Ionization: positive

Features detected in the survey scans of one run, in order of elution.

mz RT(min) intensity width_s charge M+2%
1498.781 27.57 1.9e5 22 - -
1499.042 27.57 1.7e5 41 - -
182.190 27.57 1.7e5 19 - -
1489.112 27.57 1.4e5 22 - -
228.232 27.63 4.0e5 16 - -
229.141 27.63 3.8e5 66 - -
203.971 27.63 3.2e5 28 - -
146.980 27.63 2.2e5 66 - -
144.982 27.63 2.1e5 31 - -
108.517 27.63 1.8e5 35 - -
1494.568 27.68 1.6e5 31 - -
1493.327 27.68 1.5e5 28 - -
319.284 27.73 8.1e5 9 - -
203.086 27.73 4.2e5 28 - -
141.983 27.73 2.6e5 88 - -
186.980 27.73 2.4e5 72 - -
174.021 27.73 2.2e5 47 - -
221.043 27.73 2.0e5 19 - -
289.273 27.73 1.6e5 31 - -
1491.290 27.73 1.6e5 31 - -
207.159 27.78 5.0e5 35 - -
139.988 27.78 4.9e5 63 - -
182.985 27.78 3.5e5 47 - -
202.996 27.78 3.1e5 25 - -
382.223 27.78 3.0e5 47 - -
202.016 27.78 2.7e5 53 - -
1498.654 27.78 1.5e5 22 - -
293.174 27.83 3.0e5 35 - -
289.180 27.83 2.4e5 75 - -
283.263 27.83 2.1e5 44 - -
1488.776 27.83 1.4e5 16 - -
364.780 27.89 3.7e5 50 - -
157.083 27.89 3.3e5 97 - -
203.971 27.89 3.0e5 44 - -
273.167 27.89 2.1e5 28 - -
121.122 27.89 2.0e5 82 - -
201.975 27.94 8.1e5 35 - -
186.058 27.94 5.0e5 53 - -
333.300 27.94 4.4e5 31 - -
225.091 27.94 4.1e5 38 - -
526.431 27.94 4.1e5 50 - -
174.957 27.94 3.3e5 28 - -
243.884 27.94 3.0e5 107 - -
238.050 27.94 2.5e5 16 - -
241.884 27.94 2.5e5 31 - -
169.045 27.94 2.1e5 60 - -
174.956 27.94 1.9e5 41 - -
1493.797 27.94 1.8e5 28 - -
243.019 27.94 1.8e5 25 - -
1496.229 27.94 1.5e5 22 - -
1491.805 27.94 1.4e5 35 - -
1490.827 27.94 1.3e5 28 - -
354.285 27.99 2.9e5 28 - -
140.996 27.99 2.2e5 44 - -
220.003 27.99 1.7e5 22 - -
216.653 28.04 6.0e5 50 - -
100.510 28.04 5.9e5 170 - -
275.164 28.04 3.9e5 72 - -
236.131 28.04 3.2e5 53 - -
225.161 28.04 2.7e5 104 - -
524.319 28.04 2.4e5 28 - -
113.060 28.04 2.3e5 151 - -
229.097 28.10 3.4e5 60 - -
352.255 28.10 3.0e5 107 - -
115.964 28.10 2.3e5 78 - -
1491.579 28.10 1.8e5 22 - -
108.518 28.10 1.7e5 25 - -
160.949 28.10 1.5e5 31 - -
184.485 28.10 1.5e5 28 - -
382.753 28.15 7.4e5 25 - -
421.353 28.15 7.4e5 31 - -
482.405 28.15 6.2e5 28 - -
219.019 28.15 3.9e5 50 - -
214.119 28.15 3.7e5 28 - -
143.959 28.15 3.4e5 100 - -
156.991 28.15 3.2e5 60 - -
170.032 28.15 3.2e5 16 - -
182.985 28.15 2.5e5 47 - -
219.156 28.15 2.4e5 35 - -
184.985 28.20 7.3e5 107 - -
408.368 28.20 7.0e5 47 - -
452.395 28.20 4.2e5 53 - -
149.023 28.20 2.5e5 91 - -
158.525 28.20 2.3e5 101 - -
215.125 28.20 2.3e5 28 - -
172.956 28.20 1.6e5 41 - -
443.334 28.25 7.1e5 53 1 -
186.981 28.25 6.0e5 57 - -
141.959 28.25 5.1e5 44 - -
289.274 28.25 3.9e5 50 - -
422.356 28.25 3.8e5 22 - -
157.083 28.25 3.7e5 25 - -
214.090 28.25 3.6e5 31 - -
279.159 28.25 3.4e5 60 - -
182.190 28.25 3.0e5 78 - -
207.158 28.25 2.6e5 138 - -
255.232 28.25 2.4e5 16 - -
171.099 28.25 2.3e5 57 - -
201.102 28.25 1.9e5 31 - -
158.974 28.25 1.7e5 22 - -
217.105 28.25 1.5e5 35 - -
207.159 28.31 6.0e5 41 - -
419.087 28.31 6.0e5 82 - -
253.644 28.31 2.5e5 88 - -
112.018 28.36 5.7e5 22 - -
186.058 28.36 3.9e5 94 - -
206.631 28.36 3.8e5 75 - -
215.618 28.36 3.2e5 85 - -
182.962 28.36 2.6e5 25 - -
219.986 28.36 2.0e5 66 - -
154.990 28.36 1.7e5 50 - -
177.034 28.36 1.7e5 22 - -
309.131 28.36 1.6e5 35 - -
201.976 28.41 7.3e5 28 - -
284.911 28.41 4.7e5 50 - -
188.054 28.41 3.4e5 35 - -
273.167 28.41 3.2e5 25 - -
156.991 28.41 3.1e5 35 - -
406.353 28.41 2.5e5 72 - -
117.960 28.41 2.1e5 69 - -
183.078 28.41 1.6e5 25 - -
292.084 28.46 5.6e5 44 - -
139.988 28.46 4.0e5 66 - -
362.327 28.46 2.8e5 53 - -
149.519 28.46 2.7e5 88 - -
149.519 28.46 2.2e5 91 - -
216.653 28.52 6.1e5 31 - -
279.159 28.52 3.0e5 63 - -
241.884 28.52 2.3e5 94 - -
142.991 28.52 1.6e5 25 - -
141.959 28.57 3.6e5 66 - -
159.019 28.57 1.9e5 22 - -
161.969 28.57 1.9e5 69 - -
318.300 28.57 1.4e5 35 - -
215.138 28.62 4.8e5 31 - -
111.020 28.62 4.7e5 50 - -
197.014 28.62 2.2e5 25 - -
135.102 28.62 1.9e5 47 - -
223.988 28.62 1.9e5 44 - -
135.101 28.62 1.9e5 88 - -
149.023 28.62 1.6e5 31 - -
216.653 28.67 5.2e5 22 - -
182.190 28.67 3.5e5 16 - -
202.996 28.67 3.4e5 60 - -
391.342 28.67 3.2e5 16 - -
170.032 28.67 2.9e5 79 - -
141.983 28.67 2.6e5 57 - -
174.957 28.67 2.3e5 28 - -
200.972 28.67 2.2e5 50 - -
174.021 28.67 2.1e5 60 - -
201.993 28.67 1.8e5 28 - -
527.379 28.72 7.3e5 53 - -
186.981 28.72 6.2e5 60 - -
203.971 28.72 3.1e5 63 - -
289.180 28.72 2.5e5 88 - -
159.969 28.72 2.0e5 53 - -
238.050 28.72 1.8e5 44 - -
226.159 28.72 1.7e5 31 - -
275.164 28.78 5.1e5 38 - -
188.054 28.78 4.4e5 35 - -
355.282 28.78 4.2e5 25 - -
427.378 28.78 3.6e5 44 - -
273.167 28.78 3.2e5 57 - -
174.034 28.78 2.6e5 63 - -
145.954 28.78 1.9e5 53 - -
218.024 28.83 6.0e5 31 - -
285.221 28.83 2.6e5 22 - -
220.003 28.83 2.5e5 60 - -
614.409 28.83 2.5e5 31 - -
182.962 28.83 2.4e5 60 - -
177.054 28.83 1.9e5 53 - -
228.662 28.83 1.9e5 85 - -
186.058 28.88 7.8e5 50 - -
284.911 28.88 4.8e5 35 - -
215.637 28.88 2.9e5 50 - -
177.034 28.88 1.7e5 22 - -
333.282 28.93 7.9e5 38 1 -
207.159 28.93 7.4e5 19 - -
215.139 28.93 5.6e5 63 - -
223.063 28.93 4.4e5 16 - -
236.669 28.93 3.6e5 44 - -
236.131 28.93 3.1e5 28 - -
251.185 28.93 1.7e5 16 - -
155.995 28.93 1.5e5 22 - -
201.976 28.99 7.6e5 25 - -
287.157 28.99 5.5e5 22 - -
225.091 28.99 4.0e5 22 - -
170.096 28.99 2.1e5 69 - -
260.028 28.99 1.8e5 19 - -
539.355 29.04 6.3e5 94 - -
391.284 29.04 4.6e5 163 - -
112.018 29.04 4.5e5 31 - -
182.190 29.04 2.7e5 53 - -
293.175 29.04 2.7e5 50 - -
528.878 29.04 2.6e5 38 - -
198.642 29.04 2.5e5 151 - -
214.620 29.04 1.5e5 19 - -
225.161 29.09 3.0e5 50 - -
159.019 29.09 1.8e5 28 - -
171.099 29.14 2.7e5 75 - -
